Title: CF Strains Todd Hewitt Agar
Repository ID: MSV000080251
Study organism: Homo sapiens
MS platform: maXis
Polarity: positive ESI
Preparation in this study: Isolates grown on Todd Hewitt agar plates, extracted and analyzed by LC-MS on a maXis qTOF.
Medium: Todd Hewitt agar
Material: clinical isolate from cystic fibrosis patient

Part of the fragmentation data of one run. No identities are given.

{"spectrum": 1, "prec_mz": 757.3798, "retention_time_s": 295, "ms2": [[583.3384,12],[475.2941,14],[414.2050,13],[345.1816,19],[344.1803,100],[316.1684,14],[267.1352,13],[245.1135,14],[244.1322,21],[229.1529,16]]}

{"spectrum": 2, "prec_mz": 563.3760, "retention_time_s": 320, "ms2": [[563.3771,100],[428.7306,10],[394.0032,11],[392.0012,10],[384.0209,11],[322.0153,12],[281.0403,12],[188.1252,11],[181.1296,10],[153.0182,10]]}

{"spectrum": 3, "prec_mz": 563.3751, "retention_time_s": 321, "ms2": [[563.3755,100],[472.6591,11],[418.7013,12],[402.1020,13],[397.1266,14],[245.1255,12],[214.1451,11],[166.0990,12],[131.0011,11],[116.0673,11]]}

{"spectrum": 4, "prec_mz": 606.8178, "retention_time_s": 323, "ms2": [[581.7926,16],[365.2139,16],[339.1903,16],[301.1157,17],[268.1642,17],[240.1711,16],[235.1056,16],[230.1122,100],[217.0613,16],[111.0723,18]]}

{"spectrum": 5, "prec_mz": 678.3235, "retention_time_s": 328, "ms2": [[563.2675,25],[450.1750,23],[353.1225,91],[326.1332,38],[325.1281,100],[300.1952,35],[258.0540,27],[211.1443,52],[184.1520,20],[183.1478,56]]}

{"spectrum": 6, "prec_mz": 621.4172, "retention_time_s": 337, "ms2": [[621.4180,100],[435.1300,11],[417.6604,11],[379.8133,12],[247.0026,12],[242.1188,11],[185.1297,13],[172.0299,11],[154.0576,11],[132.1058,13]]}

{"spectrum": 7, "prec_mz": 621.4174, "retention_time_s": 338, "ms2": [[621.4166,100],[481.0988,9],[413.2623,9],[331.9419,10],[325.1912,12],[281.1406,9],[245.1258,9],[240.1744,10],[151.0086,11],[84.0818,10]]}

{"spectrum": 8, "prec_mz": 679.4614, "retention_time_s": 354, "ms2": [[679.4568,100],[566.9669,9],[498.2500,9],[313.0256,10],[185.0895,9],[164.9245,9],[155.0935,10],[154.0777,9],[144.0670,10],[102.0674,11]]}

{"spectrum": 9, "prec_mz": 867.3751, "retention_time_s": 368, "ms2": [[456.1719,3],[455.1691,14],[454.1693,35],[453.2422,3],[453.1671,100],[445.9154,3],[438.1943,4],[437.1950,13]]}

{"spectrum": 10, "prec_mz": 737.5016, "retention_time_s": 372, "ms2": [[737.5004,100],[729.3486,10],[471.6705,11],[437.1924,29],[437.1152,12],[428.2065,10],[420.1267,10],[359.1021,10],[189.9567,13],[98.9188,13]]}

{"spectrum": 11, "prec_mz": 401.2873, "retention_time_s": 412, "ms2": [[401.2853,100],[327.8128,12],[311.1952,10],[303.1506,15],[291.1573,14],[248.0817,14],[211.9080,14],[162.0519,11],[143.0117,12],[107.0881,15]]}

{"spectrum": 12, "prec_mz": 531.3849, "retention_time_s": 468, "ms2": [[531.3827,100],[415.3842,11],[324.2592,11],[316.2089,11],[290.2489,13],[281.0400,11],[251.1249,12],[163.1089,12],[159.0394,12],[152.9861,11]]}

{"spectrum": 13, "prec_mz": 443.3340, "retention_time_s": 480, "ms2": [[443.3341,100],[441.3308,12],[367.3570,9],[340.3370,11],[340.3113,13],[314.8708,10],[197.0157,9],[194.0164,9],[122.0756,10],[110.0730,10]]}

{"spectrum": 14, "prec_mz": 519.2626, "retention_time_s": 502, "ms2": [[519.2589,100],[365.2647,12],[364.1714,13],[345.0144,17],[307.0155,15],[261.1370,14],[210.0430,12],[191.1723,12],[185.0515,16],[89.0604,19]]}

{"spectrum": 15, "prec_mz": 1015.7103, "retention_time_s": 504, "ms2": [[728.0656,8],[687.4347,13],[686.4377,40],[685.4372,100],[684.1889,9],[560.0389,8],[520.2777,8],[519.2508,14],[354.2737,8],[353.2607,10]]}

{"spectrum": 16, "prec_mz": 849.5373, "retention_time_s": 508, "ms2": [[520.2650,47],[519.5128,7],[519.2623,100],[518.4214,7],[517.0915,10],[359.2520,7],[353.2710,21],[350.7572,7],[350.2567,9],[124.1156,7]]}

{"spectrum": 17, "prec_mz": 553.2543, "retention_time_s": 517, "ms2": [[553.2571,100],[550.6522,17],[550.6215,12],[538.0948,12],[496.7590,13],[467.4051,12],[342.6732,12],[340.3221,14],[184.9512,15],[184.8863,34]]}

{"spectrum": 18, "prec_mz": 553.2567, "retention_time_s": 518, "ms2": [[553.2535,100],[551.6298,16],[550.6282,13],[420.1888,18],[419.1770,18],[391.1079,13],[333.1214,12],[240.2571,13],[217.0463,12],[206.1141,16]]}

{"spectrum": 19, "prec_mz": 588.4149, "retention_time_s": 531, "ms2": [[588.4144,100],[557.2241,40],[546.9854,36],[530.3759,35],[419.0267,35],[366.4165,39],[329.2506,48],[235.1359,37],[220.1768,42],[165.0825,42]]}

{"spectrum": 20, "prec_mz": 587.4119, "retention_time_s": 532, "ms2": [[587.4120,100],[456.1658,10],[404.8128,11],[403.2682,11],[315.1528,10],[310.2139,12],[218.1489,11],[212.1568,12],[156.0750,11],[67.9739,11]]}

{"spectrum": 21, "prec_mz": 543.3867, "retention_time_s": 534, "ms2": [[543.3873,100],[536.8870,8],[477.9155,8],[325.2549,7],[319.8176,7],[283.2638,8],[281.0966,7],[190.9274,8],[184.8916,8],[87.0364,9]]}

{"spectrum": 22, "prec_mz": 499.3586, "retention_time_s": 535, "ms2": [[499.3592,100],[496.8175,8],[461.3358,7],[413.1798,8],[355.2174,9],[346.8004,9],[345.4024,8],[335.2151,16],[322.2154,8],[252.8958,7]]}

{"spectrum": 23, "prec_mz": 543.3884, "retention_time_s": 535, "ms2": [[543.3859,100],[541.5414,15],[540.5333,14],[475.8155,14],[372.2469,14],[371.1737,13],[348.6872,14],[284.2925,15],[221.1752,15],[179.0889,16]]}

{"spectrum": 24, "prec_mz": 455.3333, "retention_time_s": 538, "ms2": [[455.3340,100],[411.2935,6],[347.1694,6],[301.2095,6],[220.9527,6],[181.0810,6],[159.0768,8],[151.0300,7],[136.0496,6],[86.1004,7]]}

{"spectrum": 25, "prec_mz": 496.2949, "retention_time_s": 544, "ms2": [[496.2956,100],[493.2868,15],[477.0381,22],[411.2174,14],[382.3005,14],[357.1375,17],[301.2049,15],[162.0417,16],[140.0699,14],[119.0849,17]]}

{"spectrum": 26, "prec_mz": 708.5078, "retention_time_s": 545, "ms2": [[664.4523,26],[663.4536,64],[659.4818,16],[608.3884,44],[607.3864,90],[552.3279,50],[551.3253,100],[496.2756,16],[495.2609,60],[176.0712,18]]}

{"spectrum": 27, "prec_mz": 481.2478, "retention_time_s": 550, "ms2": [[481.2490,100],[478.2034,9],[461.6816,10],[427.2094,13],[425.1858,18],[268.1024,10],[232.1674,11],[214.1250,11],[143.1117,11],[99.0809,9]]}

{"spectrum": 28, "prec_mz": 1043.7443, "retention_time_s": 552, "ms2": [[687.4424,17],[686.4387,59],[685.4379,100],[576.7214,4],[383.2710,7],[381.3000,10],[378.3050,5],[326.9106,4],[323.8054,4],[299.9201,4]]}

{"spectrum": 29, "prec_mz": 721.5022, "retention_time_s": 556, "ms2": [[685.4330,100],[663.4481,25],[608.3984,14],[607.3920,25],[580.5273,13],[579.5311,12],[578.5172,20],[577.5179,24],[551.3275,16],[495.2725,16]]}

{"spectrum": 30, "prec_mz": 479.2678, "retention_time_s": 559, "ms2": [[479.2646,100],[389.2937,12],[383.2651,14],[345.0360,13],[225.0440,12],[187.0822,13],[184.8910,13],[149.1404,15],[139.1675,16],[110.0687,15]]}

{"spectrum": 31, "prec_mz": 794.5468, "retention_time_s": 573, "ms2": [[664.4538,70],[663.4616,100],[608.3909,41],[607.3900,79],[551.3287,61],[495.2694,29],[132.1032,63],[130.1568,43],[86.1025,30],[79.8917,28]]}

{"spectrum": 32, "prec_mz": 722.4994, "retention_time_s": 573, "ms2": [[686.4412,16],[685.4355,100],[665.4528,11],[664.4611,11],[663.4557,40],[608.3846,9],[607.3889,30],[578.5232,16],[551.3268,20],[495.2629,9]]}

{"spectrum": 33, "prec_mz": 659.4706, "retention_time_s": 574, "ms2": [[659.4691,100],[656.4337,10],[655.7869,9],[607.3937,15],[551.3319,16],[495.2639,47],[363.9286,9],[312.2985,16],[283.1171,9],[175.0333,17]]}

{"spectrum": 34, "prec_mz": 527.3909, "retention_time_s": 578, "ms2": [[527.3915,100],[487.3932,3],[453.7071,3],[362.3185,4],[295.1706,4],[283.2796,4],[268.3041,3],[219.0956,4],[123.1145,4],[123.0380,5]]}

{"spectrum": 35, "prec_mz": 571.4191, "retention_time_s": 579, "ms2": [[571.4164,100],[499.4037,12],[403.2021,17],[368.3409,11],[313.2996,10],[311.2691,13],[288.1566,11],[284.2923,13],[236.0972,10],[132.0978,11]]}

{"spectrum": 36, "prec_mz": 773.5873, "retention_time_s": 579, "ms2": [[773.5885,100],[686.7129,6],[417.2383,7],[260.1684,7],[242.2922,7],[224.8770,6],[220.1753,11],[219.1766,25],[205.1138,7],[95.0853,7]]}

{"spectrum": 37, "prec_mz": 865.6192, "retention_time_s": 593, "ms2": [[865.6180,100],[863.5883,17],[863.4648,18],[806.0043,17],[736.1379,14],[557.4630,13],[544.3008,13],[413.2708,33],[312.9439,13],[302.0853,17]]}

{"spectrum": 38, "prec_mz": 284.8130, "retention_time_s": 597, "ms2": [[202.0877,18],[201.0717,20],[200.0691,30],[188.0696,34],[187.0591,25],[186.0863,28],[186.0532,55],[175.0632,100],[147.0669,27],[146.0580,30]]}

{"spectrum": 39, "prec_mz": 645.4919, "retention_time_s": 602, "ms2": [[645.4922,100],[642.4218,15],[605.6624,13],[365.1890,12],[329.2403,11],[285.1782,13],[176.0637,12],[118.0980,11],[98.0271,12],[86.0970,11]]}

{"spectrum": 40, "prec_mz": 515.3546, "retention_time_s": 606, "ms2": [[515.3518,38],[513.4129,100],[513.3483,11],[512.5135,11],[469.2592,15],[457.3015,12],[401.2251,14],[190.8949,10],[130.0516,11],[109.0990,13]]}

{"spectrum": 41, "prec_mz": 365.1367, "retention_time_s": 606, "ms2": [[349.3151,73],[195.0838,87],[184.8971,76],[183.1873,100],[182.8914,89],[166.0160,71],[151.1549,81],[150.0595,81],[123.1034,75],[90.9746,67]]}

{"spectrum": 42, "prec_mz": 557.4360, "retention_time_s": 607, "ms2": [[557.4370,100],[555.4562,15],[515.3294,8],[427.4304,8],[352.8452,12],[283.2973,8],[269.2228,8],[162.0493,9],[118.0837,9],[109.0969,9]]}

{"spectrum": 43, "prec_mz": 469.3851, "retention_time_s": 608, "ms2": [[469.3854,100],[311.1078,7],[284.8121,5],[281.1970,6],[269.1091,6],[258.1898,6],[211.1363,5],[199.0019,5],[158.8191,5],[109.1026,6]]}

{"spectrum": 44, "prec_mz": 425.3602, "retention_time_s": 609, "ms2": [[425.3584,100],[371.1544,8],[366.2266,10],[337.1906,12],[270.1864,9],[253.2436,10],[197.0354,9],[196.1323,9],[194.1025,8],[172.0327,9]]}

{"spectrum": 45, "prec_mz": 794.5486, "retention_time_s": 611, "ms2": [[664.4584,21],[663.4539,100],[635.1815,16],[608.3965,25],[607.3905,41],[315.1817,14],[233.1772,14],[197.0814,22],[130.1578,23],[117.0891,29]]}

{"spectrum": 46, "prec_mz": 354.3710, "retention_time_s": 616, "ms2": [[354.3681,100],[324.3241,12],[285.2935,18],[284.2933,34],[226.1608,12],[183.1311,12],[172.1631,17],[158.1484,12],[102.0934,13],[95.0834,18]]}

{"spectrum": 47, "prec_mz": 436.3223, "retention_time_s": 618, "ms2": [[436.3164,100],[433.2541,10],[390.2951,10],[373.3790,10],[346.3709,11],[306.1349,11],[289.9277,10],[266.1270,10],[213.0035,10],[200.9754,11]]}

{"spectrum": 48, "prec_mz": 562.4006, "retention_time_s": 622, "ms2": [[560.3785,33],[559.3831,28],[475.3022,37],[419.2322,40],[363.1727,64],[327.3341,43],[310.3099,100],[307.1082,53],[299.3061,32],[282.2766,99]]}

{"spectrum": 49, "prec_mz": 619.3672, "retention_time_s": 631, "ms2": [[619.3678,100],[574.3770,17],[565.8779,13],[560.5234,13],[559.5194,14],[395.1800,12],[343.1447,12],[286.2195,13],[140.9628,12],[140.0721,12]]}

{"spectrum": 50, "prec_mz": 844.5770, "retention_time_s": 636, "ms2": [[844.5809,96],[842.0967,28],[389.2788,25],[244.1708,33],[233.1774,24],[215.1434,40],[187.1261,26],[186.1232,100],[175.1329,36],[117.0911,43]]}

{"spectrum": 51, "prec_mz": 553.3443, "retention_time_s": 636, "ms2": [[553.3429,15],[551.6306,56],[550.6249,100],[497.2845,17],[497.0170,13],[467.2083,18],[327.2130,13],[176.0610,20],[157.0928,18],[145.0853,13]]}

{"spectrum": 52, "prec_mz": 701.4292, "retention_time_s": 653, "ms2": [[701.4315,100],[699.4716,11],[698.9445,20],[645.3679,11],[600.4918,15],[525.3702,11],[283.2675,13],[226.9506,12],[189.0780,11],[80.9506,11]]}

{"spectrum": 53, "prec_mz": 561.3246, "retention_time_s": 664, "ms2": [[561.3236,100],[559.5119,37],[559.3782,55],[558.4916,16],[557.9185,12],[515.3162,16],[282.2768,20],[219.9230,11],[176.0663,20],[158.9607,11]]}

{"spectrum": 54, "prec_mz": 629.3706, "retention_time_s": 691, "ms2": [[629.3721,100],[626.6518,8],[626.5374,7],[511.4069,8],[358.8000,10],[318.8621,11],[265.1902,7],[239.0661,7],[218.9277,8],[162.9972,9]]}

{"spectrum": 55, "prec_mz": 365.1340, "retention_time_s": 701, "ms2": [[349.3209,51],[346.3438,43],[324.3480,80],[274.0220,45],[210.2353,52],[188.0729,100],[162.0414,55],[125.1206,65],[90.9782,62]]}

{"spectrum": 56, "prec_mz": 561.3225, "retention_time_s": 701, "ms2": [[561.3190,100],[559.5117,17],[559.4568,16],[559.3823,57],[559.3262,16],[516.3126,12],[515.3079,41],[226.9556,12],[177.1273,15],[158.9612,12]]}

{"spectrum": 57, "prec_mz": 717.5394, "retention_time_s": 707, "ms2": [[587.4370,35],[586.4398,100],[531.3878,26],[530.3879,35],[475.3186,20],[474.3128,47],[243.9428,18],[162.0481,22],[130.1600,21],[117.9886,16]]}

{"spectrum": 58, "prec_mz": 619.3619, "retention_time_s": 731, "ms2": [[619.3596,100],[608.3774,16],[573.3557,18],[469.3869,12],[385.1677,12],[288.0035,12],[287.1506,13],[176.0786,14],[158.9662,12],[146.9943,14]]}

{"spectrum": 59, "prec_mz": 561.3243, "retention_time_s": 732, "ms2": [[561.3286,100],[559.5228,25],[559.3784,56],[515.3238,24],[333.1647,17],[321.0702,18],[299.1211,16],[176.0659,34],[158.9616,26],[125.0208,16]]}

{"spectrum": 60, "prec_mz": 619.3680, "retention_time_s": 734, "ms2": [[619.3656,100],[617.3950,15],[616.5770,14],[497.3717,14],[485.1668,13],[429.4889,14],[311.1783,14],[226.9898,14],[190.9224,13],[165.0112,14]]}

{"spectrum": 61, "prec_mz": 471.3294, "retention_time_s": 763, "ms2": [[471.3318,100],[427.2641,15],[425.3022,11],[275.1043,13],[242.8473,14],[233.0413,12],[206.0438,12],[199.1120,12],[176.0650,17],[107.9853,16]]}

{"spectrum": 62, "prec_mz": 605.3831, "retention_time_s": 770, "ms2": [[605.3874,17],[603.4066,40],[538.3948,38],[537.3956,100],[504.4802,13],[474.3629,13],[441.2050,14],[401.0498,13],[268.9814,17],[226.9503,14]]}

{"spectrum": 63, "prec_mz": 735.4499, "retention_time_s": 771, "ms2": [[735.4500,100],[733.5490,20],[572.4590,12],[538.3999,11],[537.4045,20],[389.2576,11],[365.2255,14],[344.3341,14],[170.9613,13],[113.0944,11]]}

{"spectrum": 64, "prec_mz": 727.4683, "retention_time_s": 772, "ms2": [[727.4656,12],[725.1266,6],[687.4403,12],[686.4362,46],[685.4324,100],[507.0143,7],[203.1273,6],[158.9639,8],[132.1088,10],[92.8842,7]]}

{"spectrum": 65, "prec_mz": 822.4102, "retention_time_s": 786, "ms2": [[687.4408,11],[686.4391,42],[685.5066,11],[685.4327,100],[537.3911,9],[226.9514,8],[200.1221,8],[161.0160,8],[158.1543,11],[158.0941,10]]}

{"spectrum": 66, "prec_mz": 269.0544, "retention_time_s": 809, "ms2": [[179.0034,13],[177.0093,24],[168.9489,13],[149.0137,26],[142.8928,12],[133.0338,13],[131.0025,100],[128.8913,14],[116.9857,21],[98.9751,19]]}

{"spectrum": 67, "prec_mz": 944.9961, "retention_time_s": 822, "ms2": [[854.6556,88],[804.7466,69],[733.0832,77],[730.7759,100],[655.3281,58],[628.1956,65],[426.8226,72],[378.0294,59],[347.3442,78],[241.8373,72]]}
